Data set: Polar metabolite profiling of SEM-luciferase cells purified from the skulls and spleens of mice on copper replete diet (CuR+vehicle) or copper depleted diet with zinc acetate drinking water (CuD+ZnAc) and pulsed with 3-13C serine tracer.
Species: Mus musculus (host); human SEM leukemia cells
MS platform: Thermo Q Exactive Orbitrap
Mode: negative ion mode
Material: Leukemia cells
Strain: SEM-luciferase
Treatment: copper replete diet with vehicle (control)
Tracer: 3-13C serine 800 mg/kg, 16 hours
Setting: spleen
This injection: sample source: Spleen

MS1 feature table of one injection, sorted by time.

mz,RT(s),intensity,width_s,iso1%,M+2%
205.982,190,2.7e6,6,-,-
259.964,190,2.5e6,15,-,-
170.992,190,2.4e6,8,-,-
126.986,191,4.4e6,73,-,-
94.996,191,3.0e6,40,-,-
258.012,193,4.2e6,11,-,-
105.022,193,3.5e6,10,-,-
170.980,193,3.3e6,25,-,-
230.995,193,2.4e6,26,-,-
170.010,193,2.3e6,8,-,-
70.996,193,1.9e6,21,-,-
176.984,194,3.2e6,33,-,-
395.173,194,2.9e6,14,-,-
247.978,194,2.5e6,6,-,-
218.990,195,3.6e6,28,-,-
577.271,195,3.5e6,16,-,-
214.995,195,2.7e6,33,-,-
111.986,196,3.2e6,40,-,-
261.990,196,2.8e6,14,-,-
154.004,197,3.4e6,24,-,-
220.974,197,3.2e6,44,-,-
192.979,197,2.9e6,25,-,-
173.007,198,3.8e6,79,-,-
263.972,198,2.4e6,17,-,-
174.015,198,2.1e6,26,-,-
587.762,199,3.4e6,23,-,-
201.997,199,3.0e6,26,-,-
212.018,201,4.1e6,61,-,-
141.985,201,2.6e6,21,-,-
124.987,202,4.1e6,105,-,-
91.717,202,3.3e6,26,-,-
243.985,203,3.5e6,33,-,-
217.975,203,2.0e6,10,-,-
394.924,204,3.7e6,6,-,-
219.983,204,3.1e6,31,-,-
178.988,204,2.9e6,21,-,-
111.991,204,2.6e6,8,-,-
395.016,205,2.1e6,8,-,-
153.989,206,2.6e6,24,-,-
246.986,207,4.3e6,89,-,-
589.776,207,4.3e6,29,-,-
202.987,207,3.9e6,91,-,-
490.353,207,2.1e6,11,-,-
258.008,210,4.0e6,14,-,-
394.909,210,2.2e6,11,-,-
151.994,210,2.1e6,7,-,-
241.975,214,3.8e6,5,-,-
395.174,214,3.0e6,13,-,-
192.979,214,3.0e6,9,-,-
205.992,214,2.7e6,13,-,-
178.988,214,2.6e6,11,-,-
189.979,215,2.9e6,66,-,-
150.002,215,2.7e6,7,-,-
138.969,215,2.5e6,34,-,-
78.906,217,2.5e6,84,-,-
325.185,219,3.1e6,37,-,-
286.973,219,2.3e6,15,-,-
222.982,220,2.9e6,17,-,-
141.985,220,2.8e6,23,-,-
88.107,221,3.3e6,38,-,-
184.023,222,3.6e6,78,-,-
194.012,222,3.0e6,14,-,-
205.974,224,4.2e6,60,-,-
790.972,225,3.2e6,15,-,-
416.948,225,2.5e6,9,-,-
138.991,226,4.0e6,16,-,-
262.989,227,3.8e6,22,-,-
129.020,227,2.8e6,25,-,-
243.985,228,3.5e6,17,-,-
168.046,229,4.0e6,76,-,-
192.979,229,2.9e6,11,-,-
156.001,230,2.9e6,23,-,-
154.004,232,3.8e6,13,-,-
219.983,232,3.0e6,25,-,-
247.978,233,2.7e6,39,-,-
258.008,234,4.2e6,13,-,-
261.989,235,3.3e6,22,-,-
109.983,235,1.5e6,7,-,-
230.995,236,2.4e6,14,-,-
91.717,237,3.2e6,23,-,-
128.036,237,2.6e6,18,-,-
382.966,237,2.6e6,10,-,-
88.108,238,2.1e6,11,-,-
154.994,240,2.9e6,10,-,-
220.974,241,2.5e6,11,-,-
156.996,244,2.8e6,23,-,-
228.008,245,4.0e6,63,-,-
395.008,245,3.6e6,7,-,-
233.977,245,3.1e6,10,-,-
395.023,245,2.5e6,10,-,-
84.975,246,2.5e6,29,-,-
139.023,248,3.4e6,68,-,-
88.107,249,3.3e6,40,-,-
91.717,250,3.5e6,30,-,-
214.995,250,2.5e6,8,-,-
219.983,250,2.0e6,7,-,-
218.990,256,3.7e6,19,-,-
232.986,257,3.9e6,38,-,-
200.014,257,3.7e6,93,-,-
178.988,257,2.8e6,18,-,-
156.001,258,2.9e6,17,-,-
286.973,258,2.1e6,11,-,-
235.978,259,4.4e6,22,-,-
197.983,259,4.3e6,11,-,-
88.105,259,3.4e6,70,-,-
88.108,259,2.6e6,11,-,-
139.981,259,2.2e6,15,-,-
138.992,260,4.1e6,21,-,-
98.991,260,3.2e6,18,-,-
228.008,260,2.9e6,22,-,-
259.971,262,4.3e6,14,-,-
263.972,262,2.7e6,11,-,-
219.983,262,2.1e6,22,-,-
394.758,264,4.4e6,40,-,-
154.997,264,4.4e6,17,-,-
92.998,264,2.2e6,21,-,-
212.018,265,4.3e6,22,-,-
247.978,265,3.6e6,23,-,-
176.984,265,3.5e6,15,-,-
201.997,265,3.4e6,45,-,-
156.996,265,3.2e6,6,-,-
395.172,265,3.2e6,33,-,-
109.983,265,2.5e6,18,-,-
95.014,266,2.3e6,10,-,-
576.770,266,2.0e6,23,-,-
226.010,267,4.1e6,30,-,-
233.977,267,3.6e6,22,-,-
261.990,267,2.2e6,21,-,-
154.982,267,1.8e6,13,-,-
101.025,268,3.9e6,34,-,-
120.999,268,3.3e6,49,-,-
160.062,268,2.6e6,5,-,-
199.991,268,1.5e6,16,-,-
94.981,269,3.7e6,17,-,-
222.982,269,2.4e6,23,-,-
598.083,271,2.9e6,6,-,-
822.913,271,2.0e6,19,-,-
179.996,271,1.5e6,27,-,-
228.951,272,3.7e6,11,-,-
813.927,272,3.3e6,54,-,-
167.005,272,2.9e6,11,-,-
292.965,272,2.5e6,14,-,-
126.968,272,2.2e6,16,-,-
150.002,272,1.9e6,30,-,-
589.777,273,2.5e6,10,-,-
194.011,273,2.0e6,18,-,-
339.201,274,3.8e6,55,-,-
258.008,274,2.7e6,9,-,-
198.015,275,1.8e6,27,-,-
326.189,275,1.7e6,16,-,-
577.272,275,1.5e6,24,-,-
153.993,276,4.4e6,18,-,-
262.989,276,2.4e6,22,-,-
142.963,276,2.1e6,17,-,-
111.986,277,1.1e6,18,-,-
147.015,279,1.3e6,26,-,-
156.996,279,1.1e6,21,-,-
257.956,281,2.4e6,6,-,-
135.945,281,1.3e6,6,-,-
237.977,282,1.0e6,8,-,-
87.997,283,3.0e6,56,-,-
154.997,283,2.0e6,24,-,-
395.942,283,1.4e6,15,-,-
242.176,283,1.2e6,14,-,-
151.994,283,1.0e6,6,-,-
259.971,284,2.7e6,9,-,-
138.980,284,2.2e6,13,-,-
197.983,284,2.1e6,8,-,-
791.018,284,1.8e6,52,-,-
262.984,284,1.6e6,11,-,-
372.958,285,1.7e6,23,-,-
286.972,285,1.1e6,7,-,-
310.978,285,1.1e6,15,-,-
218.975,285,8.1e5,7,-,-
212.018,287,1.4e6,14,-,-
790.971,287,1.3e6,9,-,-
85.030,287,7.5e5,7,-,-
138.002,288,3.1e6,35,-,-
270.043,288,1.8e6,25,-,-
116.072,288,1.5e6,18,-,-
417.951,288,1.5e6,46,-,-
154.004,288,1.3e6,17,-,-
119.035,288,1.2e6,11,-,-
394.909,288,1.1e6,19,-,-
76.748,288,6.3e5,10,-,-
343.968,289,1.2e6,46,-,-
910.021,290,1.8e6,23,-,-
410.961,290,1.2e6,21,-,-
103.040,290,7.9e5,46,-,-
338.958,291,1.1e6,28,-,-
198.986,291,7.4e5,22,-,-
333.020,291,6.9e5,15,-,-
138.989,292,2.0e6,22,-,-
92.998,292,1.3e6,15,-,-
201.997,292,7.8e5,17,-,-
154.982,293,9.8e5,6,-,-
176.984,293,7.7e5,11,-,-
94.996,293,7.5e5,18,-,-
106.041,295,9.6e5,11,-,-
83.014,295,6.2e5,8,-,-
161.036,295,6.1e5,8,-,-
814.922,296,1.8e6,42,-,-
735.176,296,1.7e6,56,-,-
312.173,296,1.4e6,16,-,-
294.994,296,1.0e6,18,-,-
88.988,296,9.3e5,10,-,-
722.165,296,9.2e5,9,-,-
139.023,296,8.9e5,19,-,-
618.958,297,1.2e6,21,-,-
214.010,297,9.7e5,13,-,-
71.014,297,5.6e5,15,-,-
154.058,298,2.2e6,17,-,-
760.970,298,2.0e6,88,-,-
395.996,298,1.3e6,11,-,-
213.982,298,9.9e5,9,-,-
205.160,299,8.6e5,38,-,-
625.953,299,5.9e5,7,-,-
257.869,300,1.4e6,14,-,-
90.028,301,1.2e6,39,-,-
316.041,301,1.0e6,7,-,-
98.991,301,5.9e5,6,-,-
88.107,303,7.3e5,38,-,-
121.030,303,5.0e5,11,-,-
395.171,304,1.4e6,6,-,-
258.090,304,1.2e6,14,-,-
257.952,305,6.9e5,11,-,-
170.992,305,6.0e5,8,-,-
144.030,306,6.7e5,14,-,-
167.989,306,5.4e5,13,-,-
395.996,307,1.2e6,55,-,-
707.145,308,2.0e6,60,35,-
258.092,308,1.3e6,16,-,-
246.985,308,9.9e5,14,-,-
394.917,308,9.3e5,33,-,-
492.934,308,8.9e5,16,-,-
335.017,308,8.3e5,10,-,-
88.108,308,4.6e5,22,-,-
759.974,309,3.9e6,72,-,-
159.030,309,1.8e6,24,-,-
85.004,309,7.4e5,38,-,-
161.036,309,6.0e5,30,-,-
589.777,309,6.0e5,7,-,-
147.020,309,5.0e5,16,-,-
625.952,311,9.6e5,15,-,-
91.717,311,6.7e5,39,-,-
395.031,311,5.6e5,6,-,-
99.009,312,1.6e6,16,-,-
228.008,313,6.5e5,20,-,-
156.001,314,6.4e5,7,-,-
156.996,314,6.3e5,7,-,-
321.002,314,5.5e5,14,-,-
141.020,315,3.2e6,16,-,-
395.175,315,1.6e6,35,-,-
152.036,315,4.5e5,10,-,-
84.332,315,4.3e5,8,-,-
791.001,316,1.3e6,28,-,-
277.991,316,1.0e6,30,-,-
168.046,319,4.8e5,9,-,-
180.988,319,4.7e5,8,-,-
377.055,320,1.7e6,17,-,-
722.164,320,9.6e5,15,-,-
396.998,320,9.0e5,32,-,-
618.958,320,7.2e5,22,-,-
122.025,320,3.6e5,6,-,-
380.988,321,4.4e5,14,-,-
85.030,322,3.0e6,9,-,-
152.985,322,6.0e5,33,-,-
284.268,322,4.8e5,10,-,-
189.980,322,4.5e5,20,-,-
363.998,323,3.3e6,66,-,-
394.887,323,4.9e5,12,-,-
217.021,324,7.8e5,44,-,-
73.030,324,6.0e5,21,-,-
395.942,326,1.0e6,25,-,-
394.910,326,8.1e5,7,-,-
395.031,326,6.9e5,9,-,-
307.049,326,5.7e5,29,-,-
113.025,326,4.9e5,23,-,-
394.758,327,1.3e6,28,-,-
425.005,327,1.1e6,25,-,-
395.183,327,1.1e6,10,-,-
112.012,327,9.9e5,10,-,-
595.994,327,9.6e5,15,-,-
257.872,327,7.6e5,14,-,-
258.096,327,7.5e5,7,-,-
212.018,327,5.8e5,14,-,-
146.018,327,5.4e5,20,-,-
131.024,327,4.6e5,18,-,-
223.083,328,2.9e6,15,-,-
174.013,328,2.0e6,24,-,-
83.014,328,1.9e6,29,-,-
364.053,328,1.5e6,12,-,-
72.993,328,1.2e6,5,-,-
503.197,328,6.5e5,21,-,-
126.968,328,5.4e5,23,-,-
259.046,328,4.5e5,8,-,-
235.035,328,4.4e5,10,-,-
85.030,329,4.4e6,22,-,-
408.049,329,1.3e6,29,-,-
142.015,329,8.9e5,14,-,-
91.717,329,5.1e5,10,-,-
118.015,329,5.0e5,29,-,-
102.020,330,3.3e6,20,-,-
281.052,330,1.6e6,18,-,-
415.010,330,1.6e6,27,-,-
163.062,330,1.4e6,18,-,-
393.039,330,7.2e5,20,-,-
144.031,330,5.9e5,20,-,-
122.025,330,5.3e5,32,-,-
593.983,330,5.3e5,23,-,-
280.068,330,4.7e5,21,-,-
175.014,330,4.6e5,21,-,-
390.038,331,3.2e6,28,-,-
263.041,331,2.0e6,27,-,-
216.015,331,2.0e6,13,-,-
100.012,331,6.8e5,17,-,-
389.007,331,5.1e5,21,-,-
289.038,332,4.4e6,23,-,-
347.027,332,3.0e6,17,-,-
154.015,332,2.7e6,41,-,-
115.004,332,1.5e6,17,-,-
288.042,332,1.4e6,20,-,-
208.986,332,1.2e6,22,-,-
365.037,332,8.9e5,15,-,-
395.016,332,8.0e5,8,-,-
608.976,332,7.3e5,20,-,-
316.041,332,6.0e5,61,-,-
126.020,332,5.2e5,22,-,-
127.004,334,2.1e6,43,-,-
146.083,334,1.3e6,18,-,-
432.922,334,4.0e5,31,-,-
228.951,334,3.9e5,6,-,-
761.971,335,7.4e5,12,-,-
556.026,335,6.8e5,18,-,-
112.004,335,4.9e5,15,-,-
416.013,335,4.3e5,9,-,-
172.026,336,1.2e6,36,-,-
537.010,336,1.1e6,31,-,-
136.041,336,8.7e5,57,-,-
517.213,336,6.7e5,23,-,-
625.952,336,6.2e5,17,-,-
395.031,336,4.1e5,9,-,-
373.023,337,1.1e6,32,-,-
98.025,337,3.1e5,16,-,-
198.015,338,4.6e5,13,-,-
335.017,338,4.6e5,14,-,-
185.987,338,3.6e5,10,-,-
124.988,339,1.1e6,17,-,-
410.961,339,1.0e6,15,-,-
230.009,339,3.7e5,12,-,-
828.899,339,3.4e5,10,-,-
605.005,341,8.1e5,21,-,-
818.595,341,4.8e5,30,-,-
88.107,341,3.9e5,16,-,-
84.332,341,2.8e5,26,-,-
128.072,342,6.3e5,16,-,-
177.979,342,3.1e5,22,-,-
228.994,344,7.0e5,22,-,-
338.959,344,6.1e5,33,-,-
708.148,344,5.5e5,21,-,-
243.063,344,4.5e5,16,-,-
174.041,344,3.3e5,26,-,-
292.965,345,5.6e5,21,-,-
365.995,345,4.4e5,7,-,-
129.056,345,3.4e5,9,-,-
114.020,345,3.3e5,10,-,-
198.075,345,2.4e5,12,-,-
395.016,346,5.9e5,10,-,-
372.027,346,2.6e5,12,-,-
155.976,347,3.5e5,10,-,-
418.943,347,3.5e5,20,-,-
283.987,349,7.4e5,6,-,-
139.023,349,4.5e5,16,-,-
135.971,349,3.7e5,24,-,-
726.997,349,3.6e5,12,-,-
200.998,349,3.5e5,13,-,-
294.994,350,5.0e5,29,-,-
169.988,350,3.8e5,8,-,-
245.016,350,3.3e5,26,-,-
130.088,351,4.1e6,20,-,-
395.178,351,9.4e5,14,-,-
394.750,351,7.9e5,6,-,-
227.202,351,3.8e5,16,-,-
191.040,351,3.1e5,13,-,-
122.086,352,3.3e6,24,-,-
155.001,352,2.9e6,20,-,-
117.069,352,4.3e5,9,-,-
201.026,352,4.1e5,21,-,-
164.018,352,3.9e5,15,-,-
835.908,352,3.0e5,13,-,-
394.917,353,5.8e5,9,-,-
815.925,353,4.2e5,11,-,-
828.896,353,3.4e5,10,-,-
234.970,353,3.2e5,15,-,-
156.996,353,2.0e5,10,-,-
78.906,353,1.9e5,9,-,-
112.988,354,4.1e6,7,-,-
87.885,354,2.8e6,9,-,-
257.964,354,4.3e5,9,-,-
88.107,354,3.8e5,17,-,-
